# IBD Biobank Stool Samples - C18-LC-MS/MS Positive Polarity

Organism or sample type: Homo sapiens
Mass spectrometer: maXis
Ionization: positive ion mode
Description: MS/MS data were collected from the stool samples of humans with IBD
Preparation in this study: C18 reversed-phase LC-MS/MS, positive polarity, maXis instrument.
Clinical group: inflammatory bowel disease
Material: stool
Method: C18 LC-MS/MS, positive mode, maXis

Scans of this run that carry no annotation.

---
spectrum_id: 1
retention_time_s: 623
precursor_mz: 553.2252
Mz: [553.223, 223.051, 419.162, 355.052, 299.045, 225.030, 281.038, 284.995, 300.042, 357.046, 371.083, 285.998, 295.187, 224.051, 331.196, 313.195, 420.162, 285.099]
int: [100, 33, 21, 20, 19, 17, 17, 12, 8, 7, 7, 6, 6, 6, 6, 6, 5, 5]

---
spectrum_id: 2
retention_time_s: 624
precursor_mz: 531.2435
Mz: [119.079, 133.057, 199.104, 263.113, 507.242, 111.037, 529.374, 315.168, 328.172, 225.147, 168.016, 251.037, 204.054, 469.111, 181.050, 200.115, 401.110, 419.216]
int: [100, 23, 22, 21, 17, 16, 15, 14, 13, 12, 12, 11, 11, 11, 10, 10, 10, 10]

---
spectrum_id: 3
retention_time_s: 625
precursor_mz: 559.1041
Mz: [559.104, 223.052, 355.053, 357.049, 286.994, 356.055, 301.044, 281.037, 358.053, 224.054, 282.036, 225.043, 285.996, 301.197, 227.028, 268.985, 283.036, 208.022]
int: [100, 17, 10, 9, 9, 8, 8, 7, 6, 6, 6, 6, 5, 5, 4, 4, 4, 4]

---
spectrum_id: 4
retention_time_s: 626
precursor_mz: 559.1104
Mz: [559.109, 224.056, 287.001, 223.059, 358.047, 357.054, 268.984, 225.041, 356.054, 266.990, 301.203, 359.052, 372.089, 371.086, 288.010, 283.042, 209.022, 373.087]
int: [100, 11, 11, 10, 10, 9, 7, 7, 7, 6, 6, 6, 5, 5, 5, 5, 5, 5]

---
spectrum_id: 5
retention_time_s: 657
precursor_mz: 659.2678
Mz: [659.267, 341.217, 140.058, 315.193, 359.265, 359.145, 393.185, 522.909, 503.948, 512.984, 221.878, 206.886, 317.928, 318.024, 185.152, 329.136, 210.995, 380.720]
int: [100, 6, 6, 6, 6, 6, 6, 6, 6, 5, 5, 5, 5, 5, 5, 5, 5, 5]

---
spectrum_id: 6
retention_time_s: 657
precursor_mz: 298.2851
Mz: [298.285, 210.868, 102.086, 235.883, 231.073, 257.228, 116.097, 161.125, 169.090, 259.240, 169.059, 193.070, 195.872, 250.964, 122.099, 223.861, 167.839, 233.880]
int: [100, 15, 12, 12, 11, 11, 11, 10, 9, 9, 9, 9, 9, 9, 8, 8, 8, 8]

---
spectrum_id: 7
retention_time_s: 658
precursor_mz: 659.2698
Mz: [659.267, 70.048, 657.430, 212.902, 617.001, 348.270, 386.209, 297.166, 352.206, 437.182, 513.060, 570.152, 347.250, 547.467, 164.116, 421.067, 455.223, 285.160]
int: [100, 8, 8, 7, 7, 6, 6, 6, 6, 6, 6, 6, 5, 5, 5, 5, 5, 5]

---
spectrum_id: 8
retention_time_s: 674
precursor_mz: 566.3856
Mz: [425.375, 426.376, 395.383, 427.378, 394.381, 181.127, 258.927, 367.036, 347.975, 363.229, 155.000, 283.270, 391.655, 287.134, 333.040, 564.342, 168.026, 296.886]
int: [100, 52, 16, 16, 16, 13, 12, 12, 12, 11, 11, 11, 11, 11, 11, 11, 11, 11]

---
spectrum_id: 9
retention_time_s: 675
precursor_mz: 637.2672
Mz: [637.269, 393.061, 337.001, 553.268, 581.211, 618.232, 394.070, 321.063, 253.097, 228.933, 339.173, 413.029, 232.111, 242.125, 260.980, 174.984, 245.210, 203.076]
int: [100, 28, 15, 13, 12, 11, 11, 11, 11, 10, 10, 10, 10, 10, 10, 10, 9, 9]

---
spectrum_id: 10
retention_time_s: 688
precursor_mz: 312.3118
Mz: [312.313, 310.304, 149.014, 97.102, 219.165, 137.965, 223.111, 116.102, 98.058, 128.956, 151.984, 256.254, 158.147, 172.158, 295.149, 105.060, 124.040, 97.060]
int: [100, 17, 16, 14, 13, 12, 12, 11, 10, 10, 10, 10, 10, 10, 9, 9, 9, 9]

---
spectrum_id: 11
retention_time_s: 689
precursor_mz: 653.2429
Mz: [597.186, 653.242, 541.122, 598.188, 329.074, 352.985, 409.038, 255.008, 542.150, 99.021, 212.185, 599.184, 328.214, 147.108, 161.124, 239.051, 353.046, 198.974]
int: [100, 58, 45, 34, 32, 29, 26, 20, 17, 16, 13, 13, 13, 13, 11, 11, 11, 10]

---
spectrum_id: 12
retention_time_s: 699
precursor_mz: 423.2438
Mz: [158.992, 173.008, 174.989, 189.001, 341.197, 185.009, 172.988, 198.998, 181.050, 186.977, 156.980, 343.189, 199.021, 359.204, 170.993, 187.005, 169.026, 176.986]
int: [100, 96, 81, 78, 63, 57, 56, 53, 47, 44, 43, 43, 42, 40, 37, 36, 35, 34]
